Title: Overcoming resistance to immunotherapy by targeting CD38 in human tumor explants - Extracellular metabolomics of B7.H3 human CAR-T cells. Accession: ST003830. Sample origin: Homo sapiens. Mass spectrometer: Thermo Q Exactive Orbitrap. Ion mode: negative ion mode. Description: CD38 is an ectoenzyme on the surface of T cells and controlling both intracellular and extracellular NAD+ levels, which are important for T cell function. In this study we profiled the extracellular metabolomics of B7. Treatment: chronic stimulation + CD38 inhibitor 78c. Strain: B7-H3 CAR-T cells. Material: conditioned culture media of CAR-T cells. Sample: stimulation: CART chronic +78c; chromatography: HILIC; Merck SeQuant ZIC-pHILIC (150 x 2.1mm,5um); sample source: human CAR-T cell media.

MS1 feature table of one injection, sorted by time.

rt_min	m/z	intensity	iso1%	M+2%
4.61	113.048	4.7e5	-	-
4.61	164.058	4.5e5	-	-
4.61	149.046	4.5e5	-	-
4.61	389.057	4.0e5	-	-
4.61	146.082	4.0e5	-	-
4.61	178.062	3.8e5	-	-
4.61	143.976	3.6e5	-	-
4.61	214.072	3.4e5	-	-
4.61	153.030	3.0e5	-	-
4.61	241.083	3.0e5	-	-
4.61	185.045	3.0e5	-	-
4.61	213.088	2.9e5	-	-
4.61	154.062	2.8e5	-	-
4.61	135.971	2.7e5	-	-
4.61	110.036	2.5e5	-	-
4.63	137.072	2.4e6	9	-
4.63	115.070	1.3e6	-	-
4.63	95.980	1.2e6	-	-
4.63	315.035	5.0e5	-	-
4.63	309.022	3.7e5	-	-
4.63	349.077	3.3e5	-	-
4.63	225.040	3.0e5	-	-
4.63	220.107	2.7e5	-	-
4.63	678.236	2.6e5	-	-
4.63	128.054	2.5e5	-	-
4.65	236.092	1.0e6	-	-
4.65	176.028	6.1e5	-	-
4.65	269.030	4.2e5	-	-
4.65	391.014	4.2e5	-	-
4.67	227.019	8.4e5	14	-
4.67	443.063	3.7e5	-	-
4.69	327.127	7.6e5	-	-
4.69	477.051	5.7e5	-	-
4.69	510.080	3.0e5	-	-
4.71	243.050	1.9e6	16	-
4.71	288.044	8.2e5	21	-
4.71	399.023	8.2e5	15	-
4.71	99.008	6.5e5	-	-
4.71	499.138	5.1e5	25	-
4.71	628.182	4.5e5	-	-
4.73	85.029	9.8e5	-	-
4.73	210.040	7.4e5	-	-
4.75	219.106	2.3e6	-	-
4.77	509.077	1.3e6	-	-
4.77	221.066	1.2e6	14	-
4.77	117.019	1.1e6	-	-
4.77	115.003	9.8e5	-	-
4.77	221.030	9.4e5	-	-
4.77	573.139	8.3e5	-	-
4.77	463.084	6.6e5	30	-
4.79	189.003	8.6e5	-	-
4.79	541.112	8.5e5	-	-
4.79	151.003	7.6e5	-	-
4.79	169.014	6.2e5	-	-
4.79	150.056	5.0e5	-	-
4.79	161.009	3.7e5	-	-
4.79	195.049	3.5e5	-	-
4.79	240.051	3.3e5	-	-
4.79	201.040	3.1e5	-	-
4.79	71.019	2.4e5	-	-
4.81	322.076	6.6e5	-	-
4.81	244.099	2.6e5	-	-
4.82	352.105	1.3e6	-	-
4.82	258.076	5.1e5	-	-
4.82	157.087	4.6e5	-	-
4.82	323.139	3.0e5	-	-
4.82	350.036	2.8e5	-	-
4.82	281.150	2.7e5	-	-
4.82	409.128	2.6e5	-	-
4.82	270.061	2.6e5	-	-
4.82	465.099	2.5e5	-	-
4.84	570.212	8.9e5	35	-
4.84	217.035	6.1e5	-	-
4.84	312.108	4.5e5	-	-
4.84	353.097	4.2e5	-	-
4.84	706.214	3.2e5	-	-
4.84	174.048	2.5e5	-	-
4.84	83.014	2.5e5	-	-
4.86	101.024	1.1e6	-	-
4.86	125.024	8.1e5	-	-
4.86	199.024	6.9e5	-	-
4.86	144.030	6.2e5	-	-
4.86	478.066	5.7e5	37	-
4.86	253.074	4.9e5	-	-
4.86	394.115	4.1e5	-	-
4.86	76.779	3.0e5	-	-
4.86	281.098	2.8e5	-	-
4.86	231.044	2.5e5	-	-
4.86	277.144	2.5e5	-	-
4.86	271.045	2.5e5	-	-
4.88	454.065	1.5e6	-	-
4.88	204.063	8.1e5	-	-
4.88	165.068	7.4e5	-	-
4.88	258.007	4.9e5	-	-
4.88	141.019	4.9e5	-	-
4.88	156.075	4.6e5	-	-
4.88	434.086	4.2e5	-	-
4.88	312.094	3.4e5	-	-
4.88	279.038	3.1e5	-	-
4.88	351.132	3.1e5	-	-
4.88	310.119	2.9e5	-	-
4.90	595.171	2.2e6	33	-
4.90	518.126	2.1e6	-	-
4.90	76.970	1.7e6	-	-
4.90	173.095	1.5e6	-	-
4.90	265.074	9.2e5	-	-
4.90	410.087	8.3e5	21	-
4.90	408.140	8.1e5	18	-
4.90	171.029	7.0e5	-	-
4.90	158.061	3.0e5	-	-
4.92	173.045	1.8e6	-	-
4.92	393.112	1.6e6	-	-
4.92	546.153	7.4e5	-	-
4.92	265.043	6.3e5	-	-
4.92	307.088	4.5e5	-	-
4.92	306.057	4.4e5	-	-
4.92	745.222	4.1e5	54	-
4.92	659.221	3.4e5	-	-
4.92	164.128	3.1e5	-	-
4.92	153.019	3.0e5	-	-
4.92	78.137	2.5e5	-	-
4.94	309.117	2.7e6	-	-
4.94	258.061	2.1e6	-	-
4.94	176.071	7.8e5	-	-
4.94	190.087	5.1e5	-	-
4.94	208.061	4.3e5	-	-
4.94	525.065	3.4e5	-	-
4.94	414.097	2.9e5	-	-
4.94	143.035	2.6e5	-	-
4.94	218.054	2.5e5	-	-
4.96	173.009	8.4e5	-	-
4.96	228.051	6.8e5	-	-
4.96	233.092	5.7e5	-	-
4.96	273.072	5.5e5	-	-
4.96	164.084	2.9e5	-	-
4.96	254.078	2.7e5	-	-
4.98	245.077	1.7e6	11	-
4.98	112.040	1.4e6	-	-
4.98	192.013	2.8e5	-	-
4.98	343.088	2.7e5	-	-
5.00	307.093	1.3e6	-	-
5.00	232.924	1.0e6	-	-
5.00	542.127	8.7e5	29	-
5.00	197.009	6.8e5	-	-
5.00	266.118	4.1e5	-	-
5.00	244.118	3.6e5	-	-
5.00	317.050	3.6e5	-	-
5.00	277.056	3.4e5	-	-
5.00	310.901	3.1e5	-	-
5.00	451.026	2.7e5	-	-
5.00	135.045	2.7e5	-	-
5.00	194.939	2.6e5	-	-
5.02	519.129	5.6e5	-	-
5.02	149.994	3.1e5	-	-
5.03	192.048	2.2e6	11	-
5.03	333.091	1.5e6	-	-
5.03	353.048	1.1e6	-	-
5.03	289.101	4.7e5	-	-
5.03	192.066	3.8e5	-	-
5.03	172.097	3.0e5	-	-
5.03	525.117	2.5e5	-	-
5.05	188.986	1.0e6	-	-
5.07	229.130	2.7e6	-	-
5.07	162.056	3.4e5	-	-
5.09	644.250	7.3e5	43	-
5.09	185.093	4.7e5	-	-
5.09	435.063	4.5e5	-	-
5.13	224.090	6.1e5	-	-
5.13	135.066	2.5e5	-	-
5.13	459.164	2.5e5	-	-
5.15	130.051	6.8e5	-	-
5.15	169.061	6.3e5	-	-
5.15	123.902	4.3e5	-	-
5.15	392.172	2.5e5	-	-
5.17	210.973	1.0e6	-	-
5.17	151.051	4.6e5	-	-
5.17	317.068	3.0e5	-	-
5.17	197.056	2.8e5	-	-
5.17	125.900	2.8e5	-	-
5.19	91.063	4.2e5	-	-
5.19	82.954	3.5e5	-	-
5.19	232.118	2.7e5	-	-
5.21	103.040	1.8e6	-	-
5.21	175.047	4.4e5	-	-
5.23	118.039	2.8e5	-	-
5.23	214.108	2.4e5	-	-
5.25	146.045	2.2e6	7	-
5.25	190.076	1.1e6	-	-
5.25	552.164	9.6e5	33	-
5.25	100.040	8.0e5	-	-
5.25	133.995	6.5e5	-	-
5.25	367.081	6.4e5	-	-
5.25	182.045	6.0e5	-	-
5.25	189.021	2.7e5	-	-
5.26	116.040	2.5e6	-	-
5.26	157.013	2.3e6	-	-
5.26	196.028	8.7e5	-	-
5.26	72.993	7.8e5	-	-
5.26	153.067	7.2e5	-	-
5.26	226.083	4.3e5	-	-
